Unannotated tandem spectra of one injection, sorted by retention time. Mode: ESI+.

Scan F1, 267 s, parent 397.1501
# M/Z,INTENSITY
109.065,504
161.096,448
185.096,440
227.107,498
231.102,442
241.123,455
245.117,470
269.118,607
273.113,603
287.129,789
315.123,905
315.160,487
333.135,983
351.146,567
361.129,949
361.166,526
379.137,999
397.155,866

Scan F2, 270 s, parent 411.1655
# M/Z,INTENSITY
173.096,484
215.107,407
241.123,450
255.102,406
269.118,410
273.113,443
283.133,487
287.129,591
301.144,634
311.128,463
329.139,999
347.113,519
347.150,852
357.134,555
375.146,949
393.119,413
393.161,896
411.161,554

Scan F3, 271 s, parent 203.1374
# M/Z,INTENSITY
79.055,29
91.054,25
93.070,22
105.070,18
107.086,40
109.065,12
111.044,10
115.054,13
117.070,19
128.144,11
135.081,437
167.053,42
185.095,999
203.137,288

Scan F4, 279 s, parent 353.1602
# M/Z,INTENSITY
109.065,389
173.096,426
187.112,392
189.091,378
201.091,427
201.128,372
215.107,564
229.122,538
243.101,437
243.138,462
271.134,687
289.108,526
289.144,999
307.119,385
317.139,881
335.114,526
335.153,940
353.164,986

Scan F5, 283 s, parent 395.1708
# M/Z,INTENSITY
87.044,999
109.065,413
159.081,420
223.181,574
243.101,425
243.138,484
257.117,424
285.114,438
285.149,576
303.124,418
313.144,785
331.119,647
331.155,765
341.139,443
359.150,824
377.124,649
377.165,844
395.176,983

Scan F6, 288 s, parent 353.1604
# M/Z,INTENSITY
109.065,408
157.101,382
173.096,407
187.112,386
201.128,376
215.107,469
229.122,552
243.138,498
261.113,455
271.133,710
289.108,460
289.144,911
299.128,419
307.156,436
317.139,868
335.113,506
335.151,920
353.163,999

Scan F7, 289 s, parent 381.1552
# M/Z,INTENSITY
171.117,321
173.096,349
187.112,315
215.107,352
229.123,516
243.138,387
257.117,528
271.134,598
275.128,383
285.113,318
289.144,362
299.128,682
317.139,919
335.151,625
345.134,749
345.171,425
363.146,999
381.158,943

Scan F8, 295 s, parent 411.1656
# M/Z,INTENSITY
109.065,444
157.101,407
201.091,401
227.108,419
241.124,431
269.118,516
283.134,502
287.129,622
301.144,631
315.124,395
329.139,842
333.135,410
347.150,999
357.133,562
365.163,398
375.143,848
393.155,989
411.160,631

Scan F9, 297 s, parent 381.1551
# M/Z,INTENSITY
109.065,367
203.107,434
215.107,477
229.122,552
243.138,401
257.117,530
271.134,665
289.145,429
299.129,738
299.164,375
303.124,479
317.139,999
335.151,579
345.134,808
345.171,545
349.138,465
363.146,906
381.158,962

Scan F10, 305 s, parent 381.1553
# M/Z,INTENSITY
109.065,395
157.101,349
173.096,360
215.107,399
229.122,492
243.139,370
257.118,556
271.134,607
289.144,482
299.129,732
303.124,373
317.140,799
335.151,637
345.134,760
345.171,535
363.146,999
363.185,377
381.158,862

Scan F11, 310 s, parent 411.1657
# M/Z,INTENSITY
109.065,558
157.101,466
199.112,467
241.123,556
255.139,517
269.118,479
283.133,506
287.129,681
301.144,656
315.124,506
329.139,883
333.135,585
347.150,913
357.134,468
365.162,441
375.145,999
393.155,980
411.160,646

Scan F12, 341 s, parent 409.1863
# M/Z,INTENSITY
95.049,390
107.086,395
109.065,519
123.080,478
135.081,443
157.101,458
285.149,582
299.128,471
313.144,449
327.160,773
345.134,434
345.171,735
355.154,477
363.184,416
373.166,796
391.138,496
391.178,999
409.190,781

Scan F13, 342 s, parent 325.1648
# M/Z,INTENSITY
107.086,351
119.086,343
145.101,349
159.117,345
161.096,375
187.112,343
201.091,372
201.128,343
233.117,379
243.138,353
247.133,356
261.113,351
261.149,601
279.123,343
289.144,556
307.118,370
307.155,999
325.161,707

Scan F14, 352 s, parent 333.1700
# M/Z,INTENSITY
109.065,277
145.101,266
157.101,318
171.117,337
213.128,390
241.123,312
241.159,325
255.138,331
259.134,394
269.154,511
283.108,307
287.130,375
287.165,560
297.149,293
301.119,503
315.125,346
315.160,852
333.172,999

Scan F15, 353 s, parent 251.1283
# M/Z,INTENSITY
97.065,291
107.086,190
109.065,204
111.044,230
121.101,206
123.081,199
145.101,273
149.096,347
151.076,270
163.112,267
167.107,506
173.096,215
187.112,217
191.107,481
205.122,370
209.117,979
233.117,398
251.126,999

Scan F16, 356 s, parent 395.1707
# M/Z,INTENSITY
107.086,392
109.065,368
123.081,363
157.101,381
243.138,406
271.133,559
285.149,647
289.144,400
299.128,362
303.160,396
313.144,657
317.139,499
331.154,999
349.166,491
359.149,827
359.187,422
377.160,971
395.168,802

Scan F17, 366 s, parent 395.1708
# M/Z,INTENSITY
107.086,390
109.065,543
133.101,401
135.081,407
229.123,494
243.139,480
271.133,559
285.149,624
299.129,433
303.160,526
313.144,661
313.180,431
317.139,537
331.155,948
349.165,579
359.149,855
377.158,947
395.166,999

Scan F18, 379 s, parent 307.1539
# M/Z,INTENSITY
107.086,74
109.065,70
119.086,76
145.101,71
159.117,75
173.096,73
177.091,71
187.112,80
201.128,75
229.123,85
243.139,115
247.133,75
249.110,74
261.149,114
271.133,73
289.144,161
289.180,126
307.152,999

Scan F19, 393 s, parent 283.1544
# M/Z,INTENSITY
107.086,519
111.081,296
113.060,577
123.081,552
125.096,555
139.075,306
155.107,476
163.112,333
177.127,305
181.086,999
181.122,407
205.123,450
207.102,303
223.133,928
225.112,522
247.133,370
265.143,738
283.153,671

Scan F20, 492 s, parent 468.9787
# M/Z,INTENSITY
95.086,10
109.065,11
119.086,9
123.081,8
145.065,12
146.073,16
168.005,13
169.013,147
174.068,309
175.076,95
186.016,38
209.045,10
300.974,16
324.064,8
326.952,22
327.050,9
342.075,10
468.979,999

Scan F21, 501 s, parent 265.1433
# M/Z,INTENSITY
95.086,40
107.086,35
119.086,35
121.101,49
123.081,278
137.096,37
145.101,37
149.096,47
159.117,53
163.112,42
177.128,49
187.112,38
205.123,52
219.138,72
223.133,87
247.134,56
247.170,42
265.142,999

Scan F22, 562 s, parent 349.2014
# M/Z,INTENSITY
81.070,223
95.086,250
107.086,429
109.065,268
119.086,219
121.101,218
123.081,354
133.101,215
145.102,233
149.096,216
159.117,226
189.128,273
271.170,249
285.185,231
289.181,383
313.181,227
331.191,446
349.199,999

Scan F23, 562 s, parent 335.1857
# M/Z,INTENSITY
81.070,237
95.086,275
107.086,407
109.101,272
119.086,233
123.081,265
125.096,223
133.101,217
149.096,220
157.102,219
175.112,214
193.084,429
217.123,211
275.165,468
303.160,343
317.175,247
317.212,230
335.183,999

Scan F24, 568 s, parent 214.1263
# M/Z,INTENSITY
102.001,999
214.126,509

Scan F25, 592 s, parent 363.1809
# M/Z,INTENSITY
81.070,706
93.070,549
95.086,999
107.086,799
109.065,868
109.101,894
119.086,622
123.081,748
129.091,788
133.101,560
135.081,574
145.102,621
229.123,839
313.181,586
331.154,906
331.191,556
345.207,671
363.178,932

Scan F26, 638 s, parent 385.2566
# M/Z,INTENSITY
81.070,159
93.070,148
95.086,188
105.070,153
107.086,150
109.065,159
109.101,174
119.086,136
121.101,137
123.080,98
123.117,112
133.101,156
135.081,123
145.102,98
149.096,125
159.117,101
163.112,101
385.253,999

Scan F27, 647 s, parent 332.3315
# M/Z,INTENSITY
91.054,140
117.070,36
119.086,999
136.112,80
212.238,197
240.269,25
296.331,19

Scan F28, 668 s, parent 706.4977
# M/Z,INTENSITY
81.070,35
95.049,39
95.086,34
105.070,35
107.086,31
109.065,46
109.102,36
121.102,37
123.081,39
133.102,30
184.074,50
327.079,154
383.142,310
439.204,585
495.267,999
551.330,604
607.393,570
663.455,340

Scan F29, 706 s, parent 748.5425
# M/Z,INTENSITY
81.070,20
85.076,23
85.101,99
104.107,31
109.065,27
109.101,35
151.097,18
161.095,19
224.782,16
243.216,20
327.079,603
339.879,19
442.789,20
453.219,309
526.323,18
579.360,384
625.722,20
705.502,999

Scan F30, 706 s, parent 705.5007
# M/Z,INTENSITY
79.055,17
81.070,25
83.086,21
85.102,192
91.865,24
95.086,28
100.112,25
109.066,21
119.086,21
121.101,26
144.102,27
184.074,25
327.079,999
453.219,465
579.361,492
607.241,21
675.670,23
705.497,781

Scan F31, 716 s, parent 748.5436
# M/Z,INTENSITY
76.875,11
81.070,15
85.077,18
85.102,119
95.086,16
104.107,31
107.086,15
109.101,21
157.101,12
220.093,12
282.143,13
327.079,654
407.185,14
453.220,327
579.360,397
582.215,11
678.097,14
705.502,999

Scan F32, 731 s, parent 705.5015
# M/Z,INTENSITY
85.101,189
95.085,15
100.112,19
105.069,13
115.087,15
184.074,20
236.149,11
251.047,18
327.079,999
447.348,12
453.220,460
579.361,543
705.497,876

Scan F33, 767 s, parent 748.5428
# M/Z,INTENSITY
85.101,132
104.107,13
109.101,10
285.243,38
309.242,14
327.079,594
453.220,324
579.361,407
705.502,999

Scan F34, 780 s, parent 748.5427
# M/Z,INTENSITY
85.101,137
251.048,13
327.079,556
453.220,300
579.361,346
705.501,999
707.509,11

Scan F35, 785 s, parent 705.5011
# M/Z,INTENSITY
81.070,23
85.101,208
95.086,23
97.102,15
100.112,29
109.101,16
115.087,17
184.074,88
185.077,13
236.148,14
251.048,15
327.079,866
447.350,20
453.219,482
533.457,22
564.505,32
579.361,610
705.497,999

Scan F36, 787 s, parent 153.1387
# M/Z,INTENSITY
79.997,92
88.004,63
89.002,999
92.006,18
97.010,19
98.007,295
100.014,103
101.011,227
111.020,35
111.968,38
112.018,776
115.964,25
117.960,290
118.967,49
135.970,176
140.975,105
141.984,17
153.139,844

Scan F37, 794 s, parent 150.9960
# M/Z,INTENSITY
77.999,255
87.004,999
90.009,13
90.948,13
96.009,30
99.014,31
110.020,301
113.964,565
131.974,286

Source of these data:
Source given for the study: environmental samples
Acquired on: Q Exactive
Material: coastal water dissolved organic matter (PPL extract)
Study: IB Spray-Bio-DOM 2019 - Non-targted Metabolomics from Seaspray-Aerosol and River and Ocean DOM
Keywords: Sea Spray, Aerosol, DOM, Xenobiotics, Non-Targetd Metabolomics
